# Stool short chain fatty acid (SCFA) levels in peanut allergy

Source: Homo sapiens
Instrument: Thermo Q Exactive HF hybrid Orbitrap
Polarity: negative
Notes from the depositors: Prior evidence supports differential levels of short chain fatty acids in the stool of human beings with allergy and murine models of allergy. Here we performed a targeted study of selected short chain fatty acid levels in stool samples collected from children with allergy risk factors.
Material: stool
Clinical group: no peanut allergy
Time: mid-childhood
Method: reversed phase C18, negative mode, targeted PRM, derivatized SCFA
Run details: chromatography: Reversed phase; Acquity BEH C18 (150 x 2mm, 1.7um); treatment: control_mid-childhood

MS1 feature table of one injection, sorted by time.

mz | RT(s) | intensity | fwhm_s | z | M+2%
171.019 | 427 | 5.9e3 | 17 | - | -
356.924 | 427 | 4.8e3 | 8 | - | -
389.892 | 427 | 7.9e3 | 10 | - | -
265.890 | 427 | 1.5e4 | 65 | - | -
199.899 | 427 | 1.0e4 | 5 | - | -
166.907 | 427 | 8.4e3 | 30 | - | -
279.955 | 428 | 1.2e4 | 64 | - | -
320.904 | 428 | 9.7e3 | 29 | - | -
443.831 | 428 | 5.1e3 | 5 | - | -
252.997 | 428 | 1.4e4 | 66 | - | -
180.929 | 428 | 1.3e4 | 16 | - | -
182.921 | 428 | 1.1e4 | 8 | - | -
400.910 | 428 | 6.9e3 | 14 | - | -
329.839 | 428 | 6.0e3 | 13 | - | -
227.092 | 428 | 1.8e4 | 29 | - | -
265.911 | 428 | 8.0e3 | 21 | - | -
360.975 | 428 | 6.5e3 | 43 | - | -
173.118 | 428 | 5.1e3 | 7 | - | -
339.911 | 428 | 8.4e3 | 11 | - | -
183.913 | 428 | 5.9e3 | 2 | - | -
174.914 | 429 | 2.4e4 | 12 | - | -
317.151 | 429 | 5.2e3 | 2 | - | -
363.889 | 429 | 5.0e3 | 3 | - | -
168.923 | 429 | 5.5e3 | 26 | - | -
187.888 | 429 | 5.4e3 | 25 | - | -
271.902 | 429 | 5.3e3 | 3 | - | -
244.888 | 429 | 5.2e3 | 3 | - | -
162.982 | 429 | 4.9e3 | 7 | - | -
248.891 | 429 | 4.8e3 | 6 | - | -
174.998 | 429 | 1.2e4 | 5 | - | -
235.992 | 429 | 6.3e3 | 6 | - | -
181.017 | 429 | 5.8e3 | 6 | - | -
166.014 | 429 | 5.5e3 | 9 | - | -
178.994 | 429 | 5.4e3 | 31 | - | -
323.939 | 429 | 5.0e3 | 2 | - | -
300.919 | 429 | 4.8e3 | 5 | - | -
303.932 | 430 | 5.1e3 | 2 | - | -
249.919 | 430 | 7.1e3 | 63 | - | -
296.883 | 430 | 5.3e3 | 2 | - | -
273.924 | 431 | 8.9e3 | 27 | - | -
439.057 | 431 | 7.9e3 | 3 | - | -
441.014 | 431 | 6.4e3 | 3 | - | -
355.856 | 431 | 5.8e3 | 5 | - | -
180.041 | 431 | 2.9e4 | 3 | - | -
215.010 | 431 | 2.2e4 | 1 | - | -
431.059 | 431 | 1.2e4 | 4 | - | -
365.889 | 431 | 8.0e3 | 2 | - | -
401.045 | 431 | 7.5e3 | 3 | - | -
207.877 | 431 | 6.0e3 | 25 | - | -
471.048 | 432 | 2.8e4 | 3 | 1 | -
342.087 | 432 | 2.5e4 | 4 | - | -
445.054 | 432 | 1.0e4 | 3 | - | -
472.073 | 432 | 5.0e3 | 2 | - | -
399.048 | 432 | 2.2e4 | 3 | - | -
415.867 | 432 | 5.5e3 | 11 | - | -
426.067 | 432 | 1.3e4 | 3 | - | -
486.012 | 432 | 1.3e4 | 3 | - | -
456.879 | 432 | 4.8e3 | 8 | - | -
181.931 | 433 | 1.6e4 | 67 | - | -
467.036 | 433 | 6.4e3 | 3 | - | -
303.932 | 433 | 4.8e3 | 4 | - | -
363.889 | 433 | 5.4e3 | 1 | - | -
193.050 | 433 | 6.5e3 | 21 | - | -
343.894 | 433 | 5.6e3 | 7 | - | -
453.927 | 433 | 5.1e3 | 2 | - | -
257.919 | 433 | 1.2e4 | 66 | - | -
270.949 | 433 | 5.6e3 | 12 | - | -
237.908 | 433 | 5.4e3 | 14 | - | -
198.922 | 433 | 5.3e3 | 9 | - | -
411.855 | 433 | 5.2e3 | 32 | - | -
194.966 | 433 | 5.0e3 | 16 | - | -
215.010 | 434 | 2.5e4 | 2 | - | -
243.011 | 434 | 6.9e3 | 21 | - | -
174.996 | 434 | 2.3e4 | 7 | - | -
317.089 | 434 | 1.7e4 | 3 | - | -
235.990 | 434 | 1.3e4 | 6 | - | -
182.921 | 434 | 1.2e4 | 4 | - | -
181.015 | 434 | 1.1e4 | 6 | - | -
199.899 | 434 | 9.5e3 | 5 | - | -
312.936 | 434 | 9.2e3 | 55 | - | -
352.873 | 434 | 7.2e3 | 19 | - | -
421.843 | 434 | 5.2e3 | 1 | - | -
489.830 | 434 | 5.8e3 | 17 | - | -
207.984 | 434 | 5.3e3 | 18 | - | -
187.873 | 434 | 5.3e3 | 10 | - | -
205.012 | 435 | 9.8e3 | 31 | - | -
420.860 | 435 | 5.1e3 | 22 | - | -
184.889 | 435 | 5.0e3 | 35 | - | -
197.923 | 435 | 9.2e3 | 55 | - | -
177.952 | 435 | 5.1e3 | 14 | - | -
168.002 | 435 | 5.6e3 | 10 | - | -
161.893 | 435 | 4.8e3 | 3 | - | -
399.920 | 436 | 1.4e4 | 64 | - | -
180.812 | 436 | 6.3e3 | 2 | - | -
239.129 | 436 | 5.9e3 | 39 | - | -
199.097 | 436 | 5.3e3 | 2 | - | -
209.834 | 436 | 5.1e3 | 15 | - | -
293.126 | 436 | 6.5e3 | 3 | - | -
198.079 | 436 | 5.0e3 | 3 | - | -
323.939 | 436 | 4.8e3 | 4 | - | -
214.145 | 437 | 9.6e3 | 6 | - | -
151.039 | 437 | 8.2e3 | 6 | - | -
280.938 | 437 | 6.8e3 | 24 | - | -
443.832 | 437 | 4.8e3 | 5 | - | -
182.064 | 438 | 1.7e4 | 3 | - | -
210.983 | 438 | 1.0e4 | 64 | - | -
339.911 | 438 | 7.7e3 | 17 | - | -
363.889 | 438 | 4.8e3 | 7 | - | -
362.969 | 438 | 2.0e4 | 4 | - | -
380.072 | 438 | 9.1e3 | 4 | - | -
401.883 | 438 | 5.8e3 | 2 | - | -
284.932 | 438 | 5.7e3 | 54 | - | -
167.071 | 438 | 5.2e3 | 7 | - | -
290.949 | 438 | 4.8e3 | 9 | - | -
241.883 | 438 | 1.6e4 | 67 | - | -
199.899 | 438 | 1.2e4 | 3 | - | -
429.860 | 438 | 9.5e3 | 64 | - | -
222.906 | 438 | 5.3e3 | 10 | - | -
179.046 | 439 | 2.3e4 | 3 | - | -
364.967 | 439 | 1.2e4 | 4 | - | -
334.066 | 439 | 1.1e4 | 4 | - | -
295.882 | 439 | 6.2e3 | 57 | - | -
276.922 | 439 | 5.6e3 | 8 | - | -
165.930 | 439 | 4.8e3 | 8 | - | -
302.055 | 439 | 2.7e4 | 4 | 1 | -
263.890 | 439 | 5.4e3 | 5 | - | -
469.914 | 439 | 7.9e3 | 41 | - | -
492.806 | 439 | 4.9e3 | 4 | - | -
298.018 | 440 | 1.2e4 | 2 | - | -
304.052 | 440 | 9.8e3 | 3 | - | -
246.029 | 440 | 7.2e3 | 3 | - | -
416.847 | 440 | 5.8e3 | 6 | - | -
162.838 | 440 | 5.5e3 | 19 | - | -
482.878 | 440 | 5.7e3 | 29 | - | -
173.118 | 440 | 4.9e3 | 9 | - | -
166.943 | 440 | 4.8e3 | 11 | - | -
420.215 | 441 | 2.5e4 | 2 | 1 | -
483.210 | 441 | 1.1e4 | 2 | - | -
325.095 | 441 | 6.3e3 | 2 | - | -
456.192 | 441 | 5.6e3 | 2 | - | -
204.937 | 441 | 5.0e3 | 44 | - | -
333.895 | 441 | 6.7e3 | 6 | - | -
317.893 | 441 | 6.1e3 | 51 | - | -
243.124 | 441 | 5.3e3 | 12 | - | -
267.887 | 441 | 6.5e3 | 17 | - | -
422.946 | 441 | 5.5e3 | 5 | - | -
323.939 | 441 | 4.9e3 | 16 | - | -
425.169 | 442 | 1.5e4 | 3 | - | -
182.921 | 442 | 1.1e4 | 6 | - | -
214.892 | 442 | 1.0e4 | 8 | - | -
156.987 | 442 | 5.8e3 | 44 | - | -
191.107 | 442 | 5.4e3 | 7 | - | -
199.058 | 442 | 5.2e3 | 10 | - | -
441.893 | 442 | 4.8e3 | 5 | - | -
398.149 | 442 | 7.1e3 | 2 | - | -
415.867 | 442 | 5.9e3 | 8 | - | -
231.956 | 442 | 5.8e3 | 39 | - | -
298.888 | 442 | 5.7e3 | 20 | - | -
208.072 | 442 | 2.8e4 | 12 | - | -
214.948 | 442 | 5.4e3 | 31 | - | -
366.888 | 442 | 6.5e3 | 46 | - | -
183.913 | 442 | 4.8e3 | 18 | - | -
174.997 | 443 | 2.4e4 | 3 | - | -
205.839 | 443 | 1.4e4 | 57 | - | -
181.016 | 443 | 1.2e4 | 4 | - | -
219.931 | 443 | 6.2e3 | 48 | - | -
207.984 | 443 | 5.5e3 | 8 | - | -
235.991 | 443 | 1.2e4 | 4 | - | -
245.140 | 443 | 5.2e3 | 9 | - | -
278.079 | 443 | 5.1e3 | 3 | - | -
359.141 | 443 | 2.1e4 | 3 | - | -
369.861 | 443 | 1.1e4 | 65 | - | -
364.132 | 443 | 5.6e3 | 2 | - | -
402.899 | 443 | 5.2e3 | 14 | - | -
453.927 | 443 | 5.0e3 | 17 | - | -
237.956 | 443 | 4.9e3 | 5 | - | -
349.116 | 444 | 6.1e3 | 3 | - | -
287.913 | 444 | 4.8e3 | 10 | - | -
255.922 | 444 | 8.3e3 | 53 | - | -
233.068 | 444 | 6.5e3 | 2 | - | -
235.861 | 444 | 1.3e4 | 2 | - | -
180.930 | 444 | 1.1e4 | 4 | - | -
332.121 | 444 | 1.0e4 | 4 | - | -
207.919 | 444 | 9.5e3 | 62 | - | -
222.962 | 444 | 8.2e3 | 63 | - | -
193.926 | 444 | 5.6e3 | 47 | - | -
357.013 | 444 | 5.1e3 | 2 | - | -
164.046 | 444 | 7.0e3 | 62 | - | -
354.897 | 444 | 6.3e3 | 15 | - | -
201.906 | 444 | 5.7e3 | 28 | - | -
340.022 | 445 | 1.4e4 | 3 | - | -
199.899 | 445 | 1.0e4 | 10 | - | -
259.920 | 445 | 4.8e3 | 1 | - | -
215.010 | 445 | 2.5e4 | 2 | - | -
171.019 | 445 | 5.9e3 | 16 | - | -
264.063 | 445 | 5.8e3 | 2 | - | -
268.869 | 445 | 5.0e3 | 16 | - | -
235.864 | 445 | 5.6e3 | 3 | - | -
293.126 | 446 | 2.7e4 | 3 | - | -
316.907 | 446 | 7.4e3 | 59 | - | -
